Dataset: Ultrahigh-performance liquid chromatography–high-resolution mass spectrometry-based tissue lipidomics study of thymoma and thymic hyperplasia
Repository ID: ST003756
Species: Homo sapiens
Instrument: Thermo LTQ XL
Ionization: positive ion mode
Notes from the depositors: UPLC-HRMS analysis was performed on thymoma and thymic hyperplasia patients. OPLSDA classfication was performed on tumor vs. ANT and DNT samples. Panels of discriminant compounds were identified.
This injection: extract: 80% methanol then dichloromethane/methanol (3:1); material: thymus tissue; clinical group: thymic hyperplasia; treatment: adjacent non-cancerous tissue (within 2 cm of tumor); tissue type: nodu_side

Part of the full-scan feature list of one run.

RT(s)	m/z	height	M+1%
1007	194.060	3.6e3	-
1007	124.038	3.0e3	-
1008	196.846	1.8e4	-
1008	114.091	7.1e3	-
1008	168.123	5.2e3	-
1008	516.424	5.0e3	-
1008	610.183	4.0e3	-
1009	865.722	8.2e3	-
1009	143.154	7.1e3	-
1009	955.768	4.4e3	-
1009	105.759	4.0e3	-
1010	105.648	1.5e4	27
1010	267.982	5.6e3	-
1010	318.942	5.4e3	-
1010	144.065	5.1e3	-
1010	1004.863	4.7e3	-
1010	709.511	4.3e3	-
1010	305.078	3.0e3	-
1011	978.845	6.0e4	65
1011	102.757	5.2e4	-
1011	102.869	3.0e4	-
1011	912.798	2.8e4	69
1011	103.122	6.9e3	-
1011	813.692	6.4e3	-
1011	945.728	5.0e3	70
1011	1159.050	4.3e3	-
1011	157.133	3.7e3	-
1012	436.341	4.6e4	-
1012	105.872	1.7e4	-
1012	940.829	1.1e4	-
1012	929.752	1.1e4	69
1012	891.738	6.4e3	67
1012	839.708	6.3e3	54
1012	158.963	4.5e3	-
1012	136.061	4.5e3	-
1012	766.761	3.7e3	-
1012	352.247	3.7e3	-
1012	119.089	3.3e3	-
1013	324.216	5.9e4	13
1013	924.757	5.9e3	-
1013	172.133	3.8e3	-
1013	178.037	3.6e3	-
1013	416.372	3.6e3	-
1013	294.981	3.2e3	-
1014	187.126	4.8e3	-
1014	182.164	3.4e3	-
1014	766.724	3.0e3	-
1014	544.454	3.0e3	-
1015	167.154	3.6e3	-
1017	901.726	2.3e4	61
1017	942.846	6.0e3	-
1018	848.799	5.7e4	-
1018	879.807	2.0e4	-
1018	903.851	1.7e4	-
1018	875.626	1.6e4	96
1018	874.526	1.5e4	-
1018	875.904	1.4e4	-
1018	875.945	1.3e4	-
1018	958.875	1.3e4	-
1018	874.482	1.2e4	-
1018	850.810	1.2e4	-
1018	848.847	1.1e4	-
1018	221.915	1.0e4	-
1018	198.724	9.3e3	-
1019	103.316	5.4e4	-
1019	895.711	3.0e4	-
1019	875.027	2.7e4	-
1019	874.540	2.7e4	-
1019	874.556	2.7e4	170
1019	100.537	2.6e4	-
1019	852.791	2.2e4	-
1019	198.734	2.1e4	-
1019	874.570	2.0e4	200
1019	875.926	1.9e4	-
1019	874.445	1.6e4	128
1019	618.108	1.5e4	-
1019	218.824	1.4e4	-
1019	875.558	1.3e4	154
1019	524.457	9.8e3	-
1019	212.446	7.8e3	-
1019	577.484	7.6e3	-
1020	875.846	6.8e4	34
1020	196.851	5.0e4	-
1020	218.699	4.8e4	20
1020	218.950	2.6e4	-
1020	225.203	2.5e4	47
1020	901.735	2.4e4	-
1020	794.923	1.7e4	-
1020	874.500	1.6e4	167
1020	852.776	1.5e4	-
1020	965.792	1.4e4	-
1020	875.067	1.4e4	-
1020	225.453	1.3e4	-
1020	839.740	1.2e4	-
1020	198.728	1.2e4	-
1020	212.195	1.2e4	-
1020	941.825	1.1e4	-
1020	315.365	1.1e4	-
1020	857.753	1.1e4	-
1020	196.771	1.1e4	-
